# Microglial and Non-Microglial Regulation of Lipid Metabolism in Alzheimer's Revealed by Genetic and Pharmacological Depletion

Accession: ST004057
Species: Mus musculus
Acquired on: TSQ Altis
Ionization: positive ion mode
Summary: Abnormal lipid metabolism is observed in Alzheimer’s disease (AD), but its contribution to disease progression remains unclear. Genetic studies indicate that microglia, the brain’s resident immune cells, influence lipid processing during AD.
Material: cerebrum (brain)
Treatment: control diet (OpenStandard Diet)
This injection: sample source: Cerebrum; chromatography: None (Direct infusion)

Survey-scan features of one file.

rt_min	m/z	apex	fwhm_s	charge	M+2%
0.65	728.6	1.8e5	22	-	-
0.65	530.8	1.8e5	8	-	-
0.65	573.0	1.7e5	15	-	-
0.65	620.6	1.5e5	10	-	-
0.65	539.0	1.5e5	29	-	-
0.65	582.8	1.5e5	9	-	-
0.65	611.2	1.4e5	22	-	-
0.65	644.1	1.4e5	23	-	-
0.65	626.0	1.3e5	14	-	-
0.65	640.3	1.3e5	8	-	-
0.65	557.6	1.2e5	15	-	-
0.65	566.8	1.2e5	11	-	-
0.65	636.5	1.2e5	10	-	-
0.65	538.0	1.1e5	6	-	-
0.65	513.9	1.1e5	17	-	-
0.67	926.1	2.2e5	27	-	-
0.67	659.3	2.1e5	37	-	-
0.67	689.7	2.1e5	33	-	-
0.67	610.1	2.1e5	26	-	-
0.67	995.6	2.0e5	6	-	-
0.67	661.1	1.9e5	25	-	-
0.67	959.9	1.8e5	24	-	-
0.67	929.5	1.8e5	15	-	-
0.67	651.1	1.8e5	11	-	-
0.67	555.1	1.7e5	38	-	-
0.67	629.8	1.7e5	13	-	-
0.67	523.1	1.4e5	12	-	-
0.67	877.3	1.4e5	5	-	-
0.67	506.1	9.0e4	8	-	-
0.68	926.8	2.3e5	24	-	-
0.68	730.2	2.3e5	5	-	-
0.68	976.6	2.2e5	35	-	-
0.68	907.1	2.0e5	24	-	-
0.68	718.5	2.0e5	23	-	-
0.68	994.1	2.0e5	29	-	-
0.68	857.9	1.9e5	10	-	-
0.68	685.8	1.9e5	7	-	-
0.68	702.7	1.8e5	39	-	-
0.68	904.1	1.7e5	21	-	-
0.68	639.2	1.7e5	30	-	-
0.68	618.3	1.5e5	8	-	-
0.70	828.2	2.3e5	12	-	-
0.70	893.2	2.2e5	28	-	-
0.70	963.1	2.2e5	20	-	-
0.70	586.4	1.9e5	15	-	-
0.70	951.3	1.9e5	19	-	-
0.70	579.0	1.8e5	20	-	-
0.70	918.4	1.8e5	10	-	-
0.70	642.9	1.7e5	20	-	-
0.70	613.9	1.6e5	5	-	-
0.70	513.0	1.6e5	43	-	-
0.70	598.7	1.5e5	9	-	-
0.70	585.5	1.5e5	17	-	-
0.70	560.1	1.5e5	22	-	-
0.70	577.5	1.4e5	24	-	-
0.70	517.0	1.4e5	19	-	-
0.70	570.8	1.4e5	20	-	-
0.70	518.4	1.1e5	11	-	-
0.72	928.7	2.0e5	5	-	-
0.72	657.1	1.7e5	15	-	-
0.72	582.0	1.6e5	25	-	-
0.72	591.6	1.5e5	20	-	-
0.72	534.1	1.5e5	18	-	-
0.72	612.0	1.5e5	20	-	-
0.72	538.6	1.2e5	14	-	-
0.73	942.7	2.3e5	34	-	-
0.73	690.8	2.0e5	12	-	-
0.73	559.3	1.8e5	24	-	-
0.73	993.0	1.8e5	7	-	-
0.73	616.2	1.7e5	29	-	-
0.73	595.6	1.4e5	15	-	-
0.75	902.9	2.4e5	36	-	-
0.75	727.3	2.1e5	19	-	-
0.75	720.1	2.0e5	20	-	-
0.75	985.9	2.0e5	23	-	-
0.75	667.4	1.9e5	19	-	-
0.75	572.2	1.8e5	25	-	-
0.75	543.5	1.6e5	13	-	-
0.75	662.3	1.5e5	8	-	-
0.75	596.9	1.5e5	31	-	-
0.77	916.7	2.1e5	22	-	-
0.77	905.8	2.1e5	30	-	-
0.77	728.2	1.7e5	18	-	-
0.77	522.0	1.1e5	20	-	-
0.78	888.1	2.4e5	27	-	-
0.78	557.0	2.2e5	8	-	-
0.78	701.9	2.1e5	17	-	-
0.78	932.7	2.0e5	41	-	-
0.78	857.0	1.9e5	12	-	-
0.78	633.3	1.9e5	20	-	-
0.78	621.0	1.8e5	5	-	-
0.78	671.4	1.8e5	24	-	-
0.78	537.9	1.2e5	6	-	-
0.78	542.1	1.1e5	22	-	-
0.80	549.9	2.4e5	10	-	-
0.80	709.5	2.3e5	30	-	-
0.80	720.6	2.3e5	14	-	-
0.80	687.2	2.3e5	34	-	-
0.80	649.0	2.0e5	34	-	-
0.80	890.9	2.0e5	16	-	-
